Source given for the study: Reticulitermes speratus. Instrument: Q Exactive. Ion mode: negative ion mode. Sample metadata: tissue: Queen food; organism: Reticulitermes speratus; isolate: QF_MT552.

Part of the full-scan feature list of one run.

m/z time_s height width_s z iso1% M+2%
497.7892 437 1.3e4 43 - - -
294.9547 437 1.2e4 71 - - -
283.9293 437 1.2e4 20 - - -
289.1296 437 1.2e4 19 - - -
344.9795 439 1.5e4 102 - - -
342.1180 439 1.5e4 56 - - -
395.8654 439 1.3e4 76 - - -
321.8854 439 1.2e4 20 - - -
228.9598 441 5.2e4 532 - - -
240.9025 441 2.2e4 32 - - -
287.1139 441 1.5e4 71 - - -
285.2073 443 1.5e4 32 - - -
309.9574 443 1.3e4 64 - - -
354.8354 443 1.3e4 10 - - -
353.8964 443 1.2e4 14 - - -
281.8545 443 1.1e4 8 - - -
334.9155 445 1.2e4 16 - - -
258.9591 447 1.9e4 26 - - -
343.8937 447 1.3e4 25 - - -
363.9050 447 1.2e4 52 - - -
288.9274 449 1.6e4 24 - - -
257.1031 449 1.4e4 73 - - -
440.8283 449 1.2e4 27 - - -
323.8733 449 1.2e4 18 - - -
500.7853 450 9.8e4 8 - - -
502.7806 450 3.9e4 12 - - -
539.7884 450 2.7e4 28 - - -
475.8096 450 1.4e4 27 - - -
331.1403 450 1.4e4 29 - - -
239.1287 450 1.4e4 28 - - -
310.8573 450 1.3e4 16 - - -
238.9368 450 1.2e4 18 - - -
339.8766 455 1.9e4 26 - - -
313.1653 455 1.6e4 24 - - -
449.8470 455 1.4e4 35 - - -
308.8576 455 1.3e4 30 - - -
340.8598 455 1.2e4 22 - - -
230.9557 457 2.3e4 43 - - -
337.8887 457 1.4e4 24 - - -
277.9368 457 1.2e4 28 - - -
337.8625 457 1.2e4 16 - - -
387.8750 457 1.2e4 18 - - -
439.1328 459 5.0e4 10 - - -
377.1622 459 4.5e4 10 - - -
514.1546 459 4.1e4 8 - - -
443.1545 459 3.0e4 12 - - -
500.1034 459 2.8e4 8 - - -
455.1053 459 2.7e4 8 - - -
315.2541 459 2.5e4 8 - - -
409.1000 459 2.0e4 8 - - -
403.1976 459 1.8e4 26 - - -
369.8780 459 1.7e4 42 - - -
419.1933 459 1.6e4 33 - - -
315.1449 459 1.5e4 62 - - -
289.1297 459 1.4e4 50 - - -
521.2158 459 1.4e4 19 - - -
394.1521 461 2.2e4 8 - - -
292.9188 461 1.6e4 21 - - -
371.8407 461 1.4e4 28 - - -
233.9357 461 1.2e4 18 - - -
321.8723 463 1.6e4 16 - - -
297.9009 463 1.3e4 18 - - -
257.9593 465 1.9e4 32 - - -
313.8719 465 1.8e4 18 - - -
312.9130 465 1.6e4 95 - - -
308.9058 465 1.5e4 34 - - -
311.8338 467 1.4e4 12 - - -
480.9908 467 1.4e4 12 - - -
254.9396 469 1.7e4 52 - - -
504.8043 469 1.5e4 14 - - -
352.8372 469 1.3e4 18 - - -
231.0058 471 1.1e4 10 - - -
393.2502 473 5.9e4 10 - - -
279.1636 473 2.5e4 10 - - -
313.2388 473 1.9e4 41 - - -
320.9508 473 1.6e4 96 - - -
372.9020 473 1.3e4 60 - - -
317.9660 473 1.2e4 23 - - -
313.1652 474 2.2e4 30 - - -
325.8623 474 1.4e4 20 - - -
417.2866 474 1.4e4 18 - - -
241.8920 474 1.1e4 50 - - -
319.8463 476 1.3e4 16 - - -
231.8710 478 1.6e4 54 - - -
254.9758 478 1.4e4 11 - - -
381.8784 478 1.2e4 24 - - -
277.1446 480 1.7e4 46 - - -
457.8361 480 1.1e4 21 - - -
311.8522 482 9.5e4 8 - - -
232.9316 482 9.1e4 8 - - -
274.8590 482 8.5e4 8 - - -
379.8643 482 6.7e4 10 - - -
366.8700 482 6.4e4 10 - - -
416.8473 482 6.2e4 10 - - -
229.9370 482 5.4e4 10 - - -
290.8540 482 5.4e4 8 - - -
478.8179 482 4.9e4 15 - - -
505.8032 482 4.6e4 16 - - -
378.7791 482 4.4e4 16 - - -
278.8534 482 4.1e4 8 - - -
